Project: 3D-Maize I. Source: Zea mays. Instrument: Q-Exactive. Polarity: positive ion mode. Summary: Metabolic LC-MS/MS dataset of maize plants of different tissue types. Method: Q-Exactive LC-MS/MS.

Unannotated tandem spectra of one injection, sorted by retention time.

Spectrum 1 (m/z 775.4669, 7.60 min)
[90.9780, 10.7] [639.4950, 100.0] [640.4986, 50.5] [641.5187, 6.8]

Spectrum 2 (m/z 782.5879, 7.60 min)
[86.0977, 5.6] [113.0610, 6.8] [184.0733, 77.1] [415.2893, 18.0] [695.5225, 100.0] [696.5255, 55.3] [697.5359, 7.1] [708.5706, 18.4] [709.5677, 5.5] [782.5861, 55.7]

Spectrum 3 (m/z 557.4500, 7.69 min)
[81.0712, 4.8] [90.9776, 8.1] [143.0181, 4.9] [148.9842, 17.1] [158.9662, 4.3] [216.9726, 6.2] [226.9552, 6.2] [284.9601, 7.5] [301.2131, 100.0] [302.2216, 15.6]

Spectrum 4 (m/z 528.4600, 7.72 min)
[95.0868, 5.7] [198.1519, 16.8] [252.2702, 4.3] [270.2816, 4.8] [272.2218, 100.0] [273.2297, 17.1] [282.2787, 38.4] [283.2860, 5.4] [300.2953, 39.4] [301.2987, 15.7]

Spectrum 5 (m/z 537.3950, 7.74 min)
[369.2084, 0.5] [537.3948, 100.0]

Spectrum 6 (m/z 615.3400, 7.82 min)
[160.9356, 16.0] [178.9459, 100.0] [232.9572, 17.4] [250.9668, 37.4] [259.1355, 23.4] [329.1233, 80.9] [330.1316, 15.1] [347.1406, 15.6] [401.1442, 45.4] [615.3369, 43.8]

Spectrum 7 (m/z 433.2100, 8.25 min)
[83.0498, 6.6] [111.0458, 12.8] [127.0769, 4.0] [155.0703, 100.0] [156.0738, 8.1] [173.0810, 23.3] [217.1070, 20.8] [389.1801, 9.5] [433.2069, 44.7]

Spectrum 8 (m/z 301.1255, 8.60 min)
[75.9973, 3.7] [96.9221, 3.9] [143.0433, 3.8] [195.8988, 5.0] [235.8752, 4.3] [251.8890, 19.7] [254.8507, 7.5] [301.1257, 100.0]

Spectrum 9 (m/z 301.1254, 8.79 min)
[159.8210, 4.3] [251.8888, 16.3] [254.8530, 6.6] [301.1259, 100.0]

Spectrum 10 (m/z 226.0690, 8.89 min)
[90.9772, 16.7] [113.9647, 4.1] [128.9525, 4.2] [158.0812, 100.0] [159.0871, 10.5] [163.9404, 18.2] [181.9537, 12.0] [203.9415, 10.4] [208.9470, 4.1]
